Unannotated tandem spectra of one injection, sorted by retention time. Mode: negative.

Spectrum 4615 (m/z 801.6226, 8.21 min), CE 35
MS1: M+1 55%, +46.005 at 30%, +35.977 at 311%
743.604, 999
281.247, 356
255.232, 312
539.386, 184
265.233, 139
183.138, 137
387.227, 130
452.797, 121
137.096, 120
244.010, 120

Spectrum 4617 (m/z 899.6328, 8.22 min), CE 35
823.490, 999
636.087, 985
443.406, 825
255.232, 822
572.187, 787
415.964, 781
267.006, 778
257.174, 687
220.867, 683
337.180, 616

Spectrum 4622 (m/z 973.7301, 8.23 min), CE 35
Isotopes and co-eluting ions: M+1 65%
281.247, 999
293.210, 554
795.560, 503
777.551, 277
794.561, 255
465.091, 189
328.691, 188
295.227, 179
282.249, 175
460.053, 170

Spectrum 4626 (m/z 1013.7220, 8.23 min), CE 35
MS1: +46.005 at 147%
968.700, 999
281.248, 72
644.596, 62
772.783, 59
710.060, 58
334.712, 57
207.176, 56
658.249, 56
835.504, 55
493.711, 52

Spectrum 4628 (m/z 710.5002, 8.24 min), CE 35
113.025, 999
158.975, 484
100.934, 451
328.203, 342
318.081, 333
679.928, 332
470.376, 324
702.542, 317
398.768, 300
543.342, 292

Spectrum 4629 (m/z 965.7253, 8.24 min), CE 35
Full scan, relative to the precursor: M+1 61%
255.231, 999
281.247, 478
295.226, 317
297.241, 247
293.211, 191
291.195, 142
309.205, 132
112.985, 108
256.235, 93
643.593, 91

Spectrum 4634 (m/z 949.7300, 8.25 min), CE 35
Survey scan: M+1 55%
255.231, 999
281.247, 903
426.097, 489
764.610, 414
458.965, 410
507.227, 383
698.926, 372
171.142, 368
125.096, 349
225.750, 336

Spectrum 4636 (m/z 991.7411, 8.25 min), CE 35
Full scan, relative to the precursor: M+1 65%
281.247, 999
295.226, 373
293.210, 246
297.242, 140
279.232, 107
291.195, 67
489.678, 58
914.935, 53
702.779, 49
276.012, 47

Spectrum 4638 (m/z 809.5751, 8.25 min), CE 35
763.606, 999
125.096, 591
281.247, 377
255.232, 311
499.362, 259
525.377, 241
187.096, 145
261.133, 117
243.122, 56
97.065, 35

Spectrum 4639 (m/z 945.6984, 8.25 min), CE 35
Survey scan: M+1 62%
255.231, 999
879.553, 878
281.247, 708
278.931, 335
704.913, 318
730.481, 294
402.929, 293
298.248, 287
839.081, 274
198.818, 260

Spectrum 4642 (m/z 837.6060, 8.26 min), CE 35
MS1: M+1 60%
701.559, 999
791.619, 837
281.247, 392
676.124, 251
619.237, 208
351.772, 201
294.754, 200
672.422, 199
125.096, 178
264.101, 164

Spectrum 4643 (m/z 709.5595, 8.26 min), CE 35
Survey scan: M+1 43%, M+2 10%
173.407, 999
113.025, 337
106.615, 81
217.688, 71
170.414, 69
95.763, 69
267.068, 68

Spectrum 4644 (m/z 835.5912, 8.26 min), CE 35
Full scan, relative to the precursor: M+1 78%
789.617, 999
699.557, 706
281.246, 416
525.377, 323
125.096, 306
775.595, 114
151.112, 109
255.231, 107
187.096, 91
282.249, 47

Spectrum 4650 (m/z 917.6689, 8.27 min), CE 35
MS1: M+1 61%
281.247, 999
854.651, 781
255.232, 475
802.394, 323
836.642, 313
788.497, 298
592.872, 287
207.875, 278
112.878, 274
257.141, 261

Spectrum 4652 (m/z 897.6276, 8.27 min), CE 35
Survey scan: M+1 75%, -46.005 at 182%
831.593, 999
112.985, 269
281.247, 263
255.232, 244
125.096, 239
831.676, 103
763.607, 93
547.356, 80
872.155, 76
365.197, 70

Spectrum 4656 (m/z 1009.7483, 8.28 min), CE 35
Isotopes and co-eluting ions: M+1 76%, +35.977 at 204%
281.247, 999
708.892, 608
449.371, 604
307.207, 576
238.949, 531
164.956, 476
137.865, 461
124.837, 396
112.985, 396
121.837, 331

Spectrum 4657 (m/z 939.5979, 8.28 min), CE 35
112.985, 999
255.232, 621
893.622, 604
761.422, 411
281.247, 365
429.900, 362
936.592, 333
598.425, 329
356.163, 328
529.744, 305

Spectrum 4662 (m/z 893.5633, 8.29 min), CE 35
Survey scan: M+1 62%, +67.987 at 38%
893.563, 999
271.048, 210
609.329, 191
583.314, 176
535.293, 56
281.246, 52
507.298, 45
253.038, 44
243.053, 43
847.660, 38

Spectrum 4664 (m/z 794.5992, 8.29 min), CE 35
744.608, 999
168.042, 154
643.919, 85
619.606, 83
330.956, 76
341.398, 75
186.897, 73
143.963, 69
278.210, 66
182.214, 60

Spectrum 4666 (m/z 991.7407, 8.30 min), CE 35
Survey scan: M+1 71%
281.247, 999
293.210, 329
295.226, 256
297.242, 166
291.195, 80
112.985, 69
279.231, 65
855.532, 54
556.066, 47
309.206, 46

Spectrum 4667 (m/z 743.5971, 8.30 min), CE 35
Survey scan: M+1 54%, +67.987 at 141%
697.382, 999
743.605, 554
166.909, 306
363.447, 257
113.846, 245
118.939, 195
107.024, 156

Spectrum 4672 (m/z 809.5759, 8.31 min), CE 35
763.606, 999
125.096, 604
281.247, 359
255.232, 321
499.362, 264
525.377, 258
187.097, 163
261.133, 109
243.122, 69
97.065, 37

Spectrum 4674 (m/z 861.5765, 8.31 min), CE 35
815.635, 999
801.647, 737
281.247, 669
96.959, 584
551.393, 331
545.455, 299
255.231, 284
151.112, 281
346.352, 251
847.414, 247

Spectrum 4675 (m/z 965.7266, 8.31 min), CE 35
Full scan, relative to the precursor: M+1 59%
255.232, 999
295.226, 391
293.211, 372
297.242, 193
281.247, 103
291.195, 82
309.206, 53
368.717, 50
311.222, 46
574.675, 46

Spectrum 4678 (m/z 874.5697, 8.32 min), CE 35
112.985, 999
594.637, 803
478.790, 688
634.006, 666
501.794, 643
278.228, 619
202.774, 581
251.894, 573
163.051, 467

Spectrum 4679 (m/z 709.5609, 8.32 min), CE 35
112.985, 999
113.024, 963
631.650, 913
91.116, 907
416.736, 901
233.892, 770

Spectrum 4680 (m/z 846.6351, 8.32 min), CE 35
796.638, 999
168.042, 116
418.279, 98
278.118, 91
323.796, 91
185.194, 83
120.972, 79
122.918, 64
93.932, 44

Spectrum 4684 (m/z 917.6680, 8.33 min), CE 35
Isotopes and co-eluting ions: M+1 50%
854.656, 999
281.247, 990
115.076, 770
886.472, 587
344.176, 567
348.112, 516
752.760, 501
538.532, 475
253.215, 466
290.938, 465

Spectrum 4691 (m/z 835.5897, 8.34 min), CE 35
789.620, 999
281.247, 639
125.096, 497
525.377, 495
187.096, 135
261.133, 105
243.122, 50
699.556, 32
97.065, 32
123.081, 24

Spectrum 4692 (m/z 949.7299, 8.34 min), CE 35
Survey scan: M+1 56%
281.247, 999
764.609, 440
253.216, 421
255.231, 376
460.960, 371
158.975, 368
918.916, 340
295.226, 333
799.714, 332
559.924, 322

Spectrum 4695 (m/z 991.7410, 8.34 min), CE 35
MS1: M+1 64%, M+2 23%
281.247, 999
295.226, 291
293.211, 288
297.242, 124
112.985, 107
291.195, 79
309.204, 63
279.231, 59
795.637, 53
311.222, 43

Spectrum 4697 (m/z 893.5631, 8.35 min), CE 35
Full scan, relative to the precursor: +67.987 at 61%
893.564, 999
271.049, 238
609.330, 163
583.315, 124
281.247, 88
465.289, 65
253.039, 51
489.289, 49
243.054, 48
612.865, 47

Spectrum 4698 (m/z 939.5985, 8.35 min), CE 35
255.231, 999
281.246, 683
893.616, 504
761.420, 342
895.848, 296
112.985, 287
227.200, 287
592.881, 273
345.164, 245
259.733, 240

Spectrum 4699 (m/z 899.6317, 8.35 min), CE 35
831.595, 999
112.985, 336
125.096, 249
281.247, 218
255.232, 206
771.625, 165
243.122, 164
359.911, 155
156.170, 151
555.501, 150

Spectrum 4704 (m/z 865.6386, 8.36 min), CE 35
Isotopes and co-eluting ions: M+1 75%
819.582, 999
687.485, 227
382.877, 137
307.719, 118
698.589, 113
369.255, 111
267.317, 105
237.873, 101
216.804, 100
169.955, 89

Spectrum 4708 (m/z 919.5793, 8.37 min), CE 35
919.578, 999
741.604, 526
609.329, 268
873.699, 258
271.048, 240
281.247, 147
535.292, 95
255.231, 86
243.053, 85
489.288, 73

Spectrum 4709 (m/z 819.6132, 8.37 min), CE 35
769.620, 999
168.042, 153
281.248, 82
243.758, 60
166.120, 60
422.966, 58
198.762, 58
220.985, 58
253.207, 54
202.046, 52

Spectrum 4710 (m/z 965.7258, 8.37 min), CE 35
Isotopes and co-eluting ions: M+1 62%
255.231, 999
295.226, 307
293.210, 238
281.247, 201
297.242, 179
291.195, 159
253.215, 99
309.207, 96
311.223, 90
112.985, 90

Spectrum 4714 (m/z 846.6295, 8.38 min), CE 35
796.638, 999
846.636, 176
411.388, 147
541.907, 139
522.758, 138
475.942, 128
740.019, 118
231.283, 115
565.281, 115
506.970, 114

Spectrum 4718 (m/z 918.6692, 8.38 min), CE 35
115.076, 999
281.247, 682
125.096, 654
764.610, 635
255.232, 540
500.365, 240
872.660, 216
499.361, 195
126.100, 191
526.382, 173

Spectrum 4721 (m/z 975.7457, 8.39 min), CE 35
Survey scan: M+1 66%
281.247, 999
929.691, 321
797.553, 255
911.657, 245
466.380, 239
125.096, 222
243.124, 205
255.230, 195
213.015, 195
118.905, 150

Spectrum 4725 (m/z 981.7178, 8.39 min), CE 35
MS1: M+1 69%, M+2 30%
255.231, 999
281.247, 685
297.241, 372
307.190, 268
253.215, 208
917.703, 200
981.727, 168
279.232, 156
209.117, 151
899.694, 145

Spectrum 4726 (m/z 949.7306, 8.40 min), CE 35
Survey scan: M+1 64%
281.247, 999
764.611, 841
255.231, 595
293.209, 379
125.096, 374
513.169, 361
949.730, 341
637.388, 337
573.496, 326
392.109, 305

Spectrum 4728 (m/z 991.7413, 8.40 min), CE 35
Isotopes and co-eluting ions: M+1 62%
281.247, 999
293.211, 366
295.226, 274
297.242, 209
291.194, 94
255.232, 75
309.206, 62
292.972, 59
279.230, 55
795.638, 55

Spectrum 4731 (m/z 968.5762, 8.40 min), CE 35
295.227, 999
112.985, 734
390.241, 724
326.389, 704
297.920, 701
478.380, 665
198.875, 662
426.063, 627
517.514, 622
168.196, 495

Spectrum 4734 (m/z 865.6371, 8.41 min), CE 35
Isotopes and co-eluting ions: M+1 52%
819.581, 999
601.705, 143
255.231, 139
833.098, 131
700.912, 128
355.859, 123
244.940, 122
789.527, 118
172.817, 110
154.867, 100

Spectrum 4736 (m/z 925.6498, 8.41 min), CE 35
857.609, 999
281.247, 389
112.985, 378
819.579, 320
125.096, 304
380.268, 196
204.062, 192
798.478, 180
384.266, 180
258.220, 178

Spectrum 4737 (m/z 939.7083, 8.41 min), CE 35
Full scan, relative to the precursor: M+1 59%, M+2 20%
281.247, 999
255.231, 887
253.216, 699
893.623, 495
629.326, 463
793.305, 361
511.795, 343
473.238, 337
209.117, 334
322.401, 318

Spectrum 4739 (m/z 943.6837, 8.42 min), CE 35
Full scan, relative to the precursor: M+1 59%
281.247, 999
115.076, 752
879.666, 673
125.096, 512
789.621, 485
255.231, 410
279.232, 405
525.377, 365
861.657, 251
767.367, 135

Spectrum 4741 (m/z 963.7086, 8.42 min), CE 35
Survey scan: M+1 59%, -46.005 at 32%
281.247, 999
255.232, 924
895.569, 888
115.076, 323
914.361, 288
754.262, 278
827.639, 270
253.216, 263
884.414, 260
415.822, 250

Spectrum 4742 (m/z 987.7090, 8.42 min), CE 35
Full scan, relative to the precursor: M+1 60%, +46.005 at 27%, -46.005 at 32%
919.579, 999
281.247, 769
941.781, 445
279.232, 440
609.329, 292
923.690, 235
271.049, 209
255.231, 198
253.216, 162
825.721, 156

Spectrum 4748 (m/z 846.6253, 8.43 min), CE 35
796.635, 999
308.187, 487
241.203, 443
307.153, 422
484.381, 412
195.884, 328
145.066, 305
154.967, 298
98.079, 230
89.885, 184

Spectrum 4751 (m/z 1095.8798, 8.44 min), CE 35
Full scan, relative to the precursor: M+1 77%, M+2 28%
764.610, 999
765.612, 944
125.096, 888
174.955, 666
524.186, 633
187.096, 576
1051.734, 544
356.680, 543
744.450, 533
195.234, 510

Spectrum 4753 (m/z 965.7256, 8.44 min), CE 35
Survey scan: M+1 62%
255.231, 999
281.247, 402
293.211, 253
253.216, 221
297.242, 209
295.226, 200
291.195, 183
279.232, 167
112.985, 136
309.206, 92

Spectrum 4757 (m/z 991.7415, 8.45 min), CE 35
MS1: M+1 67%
281.247, 999
293.211, 230
295.226, 204
297.242, 134
309.205, 129
112.985, 101
291.194, 65
582.079, 52
279.232, 48
949.510, 44

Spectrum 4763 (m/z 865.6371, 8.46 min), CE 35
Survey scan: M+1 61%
819.581, 999
281.247, 136
529.775, 112
476.886, 107
665.799, 104
600.938, 103
717.231, 101
188.033, 100
359.847, 97
546.236, 93

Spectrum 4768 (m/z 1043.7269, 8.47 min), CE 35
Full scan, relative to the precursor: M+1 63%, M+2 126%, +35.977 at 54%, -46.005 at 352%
632.035, 999
281.246, 972
713.709, 966
112.985, 881
700.774, 869
422.412, 827
512.042, 799
212.791, 720
178.919, 646
151.950, 592

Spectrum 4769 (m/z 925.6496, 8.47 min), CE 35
857.609, 999
281.247, 455
112.985, 216
525.377, 146
125.096, 132
789.620, 130
187.096, 96
547.358, 78
408.753, 62
364.284, 58

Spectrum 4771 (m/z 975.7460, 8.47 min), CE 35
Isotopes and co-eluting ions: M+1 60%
281.247, 999
293.211, 357
790.624, 357
525.377, 230
295.227, 165
815.388, 156
948.429, 150
297.242, 147
371.111, 137
207.084, 105

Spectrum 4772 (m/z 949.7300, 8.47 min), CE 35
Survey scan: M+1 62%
255.231, 999
764.608, 494
295.227, 460
100.933, 432
297.242, 404
281.247, 345
293.212, 344
625.786, 259
401.950, 235
158.975, 233

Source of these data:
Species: Homo sapiens
MS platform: Obitrap ID-X Tribrid
Clinical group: deceased body donor
Method: HILIC, negative ESI, metabolomics
Material: tibial bone
Decomposition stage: Fresh
Time: 2-10 days (fresh, pre-placement)
Data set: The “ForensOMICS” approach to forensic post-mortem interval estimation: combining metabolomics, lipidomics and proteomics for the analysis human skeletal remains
